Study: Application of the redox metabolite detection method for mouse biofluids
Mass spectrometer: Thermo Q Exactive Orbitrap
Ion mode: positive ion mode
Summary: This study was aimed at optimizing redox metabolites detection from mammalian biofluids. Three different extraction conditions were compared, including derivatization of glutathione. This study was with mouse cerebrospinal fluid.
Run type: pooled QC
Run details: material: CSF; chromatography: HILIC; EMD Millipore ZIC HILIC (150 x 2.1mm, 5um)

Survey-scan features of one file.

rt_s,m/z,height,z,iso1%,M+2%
691,166.064,3.3e4,-,-,-
691,190.050,3.1e4,-,-,-
691,178.035,2.7e4,-,-,-
691,445.119,2.7e4,-,-,-
691,186.185,2.6e4,-,-,-
691,214.939,2.5e4,-,-,-
691,464.144,2.4e4,-,-,-
691,251.070,2.0e4,-,-,-
691,218.984,1.9e4,-,-,-
694,230.916,2.8e4,-,-,-
694,188.129,2.5e4,-,-,-
694,185.117,2.4e4,-,-,-
694,168.138,2.4e4,-,-,-
694,128.071,2.3e4,-,-,-
694,588.446,2.0e4,-,-,-
696,364.098,1.0e5,-,-,-
696,232.984,5.5e4,-,-,-
696,215.973,4.2e4,-,-,-
696,231.950,4.0e4,-,-,-
696,190.924,3.2e4,-,-,-
696,233.174,3.1e4,-,-,-
696,268.913,2.8e4,-,-,-
696,147.102,2.8e4,-,-,-
696,253.103,2.6e4,-,-,-
696,366.985,2.4e4,-,-,-
696,122.071,1.9e4,-,-,-
696,142.086,1.8e4,-,-,-
696,164.136,1.7e4,-,-,-
698,217.007,1.1e5,-,-,-
698,211.002,5.1e4,-,-,-
698,174.998,4.9e4,-,-,-
698,386.080,4.3e4,-,-,-
698,211.019,3.4e4,-,-,-
698,255.008,3.4e4,-,-,-
698,193.991,3.3e4,-,-,-
698,229.235,3.3e4,-,-,-
698,75.093,2.9e4,-,-,-
698,191.958,2.9e4,-,-,-
698,358.908,2.7e4,-,-,-
698,265.975,2.6e4,-,-,-
